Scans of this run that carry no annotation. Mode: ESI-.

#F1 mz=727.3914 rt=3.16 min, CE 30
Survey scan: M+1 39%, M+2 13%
strong (>30%): 168.0660 202.0517 246.0438 466.3299 480.3155
medium (5-30%): 138.0547 142.0337 217.0027 727.4017

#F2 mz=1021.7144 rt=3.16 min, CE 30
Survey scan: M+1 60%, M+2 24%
strong (>30%): 466.3267 540.3654

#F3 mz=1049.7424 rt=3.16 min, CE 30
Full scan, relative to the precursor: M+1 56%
strong (>30%): 540.3642 568.3965
medium (5-30%): 466.3373 480.3058 494.3601 554.3447 902.6448 975.7022
weak (<5%): 567.3716

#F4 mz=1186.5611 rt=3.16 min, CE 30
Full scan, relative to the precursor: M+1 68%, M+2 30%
strong (>30%): 1186.5643
weak (<5%): 202.0529 246.0428 881.4811 903.4944 921.4969 939.5143 1182.7627

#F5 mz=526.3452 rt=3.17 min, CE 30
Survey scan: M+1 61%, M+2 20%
strong (>30%): 466.3300
medium (5-30%): 227.2030 452.2756
weak (<5%): 452.3180 466.3794

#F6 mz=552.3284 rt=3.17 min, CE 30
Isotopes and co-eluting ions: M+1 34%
strong (>30%): 253.2131 478.2960 478.3284
medium (5-30%): 466.3206 466.3438
weak (<5%): 467.3268 492.3478

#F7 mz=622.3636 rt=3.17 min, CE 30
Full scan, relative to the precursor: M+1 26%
strong (>30%): 141.0172 548.3138 562.2955
medium (5-30%): 59.0152
weak (<5%): 502.2885

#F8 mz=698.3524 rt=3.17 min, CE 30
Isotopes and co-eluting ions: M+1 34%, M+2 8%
strong (>30%): 217.0020

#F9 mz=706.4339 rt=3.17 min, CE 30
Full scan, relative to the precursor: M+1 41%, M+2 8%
strong (>30%): 347.2594 365.2673 544.3002 544.3190 584.3807 632.4007
medium (5-30%): 185.1584 236.1189 325.1962 345.2483 363.2474 413.2909 466.3264 544.3646 600.3622 600.3946 646.3967 646.4293

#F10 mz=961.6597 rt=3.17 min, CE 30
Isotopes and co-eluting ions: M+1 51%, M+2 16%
strong (>30%): 480.3076
medium (5-30%): 961.6575
weak (<5%): 466.3284

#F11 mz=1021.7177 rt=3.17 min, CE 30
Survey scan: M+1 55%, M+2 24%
strong (>30%): 466.3275 540.3657
weak (<5%): 947.6727

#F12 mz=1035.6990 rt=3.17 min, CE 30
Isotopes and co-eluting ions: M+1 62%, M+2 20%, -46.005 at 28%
strong (>30%): 540.3624 554.3517
medium (5-30%): 466.3242 466.3430 480.3043 480.3339 480.3643 947.6909 961.6910 1035.7051

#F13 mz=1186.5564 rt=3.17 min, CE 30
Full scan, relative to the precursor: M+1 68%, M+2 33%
strong (>30%): 1186.5616
weak (<5%): 202.0501 246.0483 881.4739 921.4890 939.5052

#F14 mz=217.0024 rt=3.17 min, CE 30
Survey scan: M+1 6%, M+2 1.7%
strong (>30%): 59.0148
medium (5-30%): 156.9816

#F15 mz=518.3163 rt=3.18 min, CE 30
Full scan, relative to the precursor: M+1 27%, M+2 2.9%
strong (>30%): 466.3304
medium (5-30%): 468.3340

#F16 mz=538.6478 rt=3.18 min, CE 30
strong (>30%): 464.3131

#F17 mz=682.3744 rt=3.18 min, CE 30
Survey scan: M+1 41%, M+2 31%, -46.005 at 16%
strong (>30%): 201.0248
medium (5-30%): 548.3187

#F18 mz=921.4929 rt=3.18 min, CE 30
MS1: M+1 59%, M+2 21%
strong (>30%): 903.4885 921.4998
medium (5-30%): 885.4771 903.5419
weak (<5%): 875.4979

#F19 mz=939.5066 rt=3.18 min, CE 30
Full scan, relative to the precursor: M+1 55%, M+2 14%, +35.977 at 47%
strong (>30%): 881.4710 921.5005 939.5172
medium (5-30%): 903.4935
weak (<5%): 615.3071 863.4592

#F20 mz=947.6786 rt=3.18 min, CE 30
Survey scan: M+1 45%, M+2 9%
strong (>30%): 466.3303 947.6844

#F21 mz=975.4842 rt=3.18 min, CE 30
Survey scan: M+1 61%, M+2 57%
strong (>30%): 975.4913
weak (<5%): 466.3337 881.4413 881.4786 921.5023 939.5089 947.6866

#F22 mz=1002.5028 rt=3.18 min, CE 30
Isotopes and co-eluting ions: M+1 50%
strong (>30%): 1002.5101
medium (5-30%): 61.9888
weak (<5%): 883.4583 884.4807 921.5175 924.4739 924.5018 942.5112 942.5389 975.4594 975.4979

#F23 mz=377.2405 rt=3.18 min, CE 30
strong (>30%): 78.9590 341.1973
medium (5-30%): 61.9899

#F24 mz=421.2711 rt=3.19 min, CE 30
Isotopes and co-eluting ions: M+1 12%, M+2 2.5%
strong (>30%): 377.2421 421.2720
weak (<5%): 174.0471

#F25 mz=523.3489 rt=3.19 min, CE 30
strong (>30%): 466.3283
medium (5-30%): 41.9998
weak (<5%): 281.2446

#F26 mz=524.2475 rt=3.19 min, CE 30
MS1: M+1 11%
strong (>30%): 467.3343 524.2504
medium (5-30%): 41.9999 124.9975 431.2336 466.3253
weak (<5%): 125.0073 262.1530 262.1678 421.2641 464.2982 480.3501

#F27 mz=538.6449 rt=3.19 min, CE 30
strong (>30%): 464.3127
weak (<5%): 466.3214

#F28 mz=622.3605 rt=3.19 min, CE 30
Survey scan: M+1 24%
strong (>30%): 141.0171 548.3182
medium (5-30%): 59.0137 466.3248 503.2669 562.2865

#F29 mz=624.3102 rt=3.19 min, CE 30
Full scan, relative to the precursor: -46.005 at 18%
strong (>30%): 564.3005
medium (5-30%): 141.0180 143.0703 178.9445 395.2560 466.3296 477.2475 505.2509 550.3013 550.3218
weak (<5%): 477.2637

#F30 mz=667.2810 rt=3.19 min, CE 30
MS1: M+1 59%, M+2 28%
strong (>30%): 587.2826 631.3065
medium (5-30%): 587.3552 667.2872

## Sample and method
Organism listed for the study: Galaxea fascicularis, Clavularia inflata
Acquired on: ABI Sciex 6600 TripleTOF
Study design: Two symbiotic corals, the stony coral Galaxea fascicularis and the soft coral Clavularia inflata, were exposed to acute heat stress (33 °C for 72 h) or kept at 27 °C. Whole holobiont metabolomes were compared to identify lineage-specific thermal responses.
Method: HILIC, negative mode
Treatment: heat stress (33 °C)
Material: whole coral holobiont
Time: 72 h
Run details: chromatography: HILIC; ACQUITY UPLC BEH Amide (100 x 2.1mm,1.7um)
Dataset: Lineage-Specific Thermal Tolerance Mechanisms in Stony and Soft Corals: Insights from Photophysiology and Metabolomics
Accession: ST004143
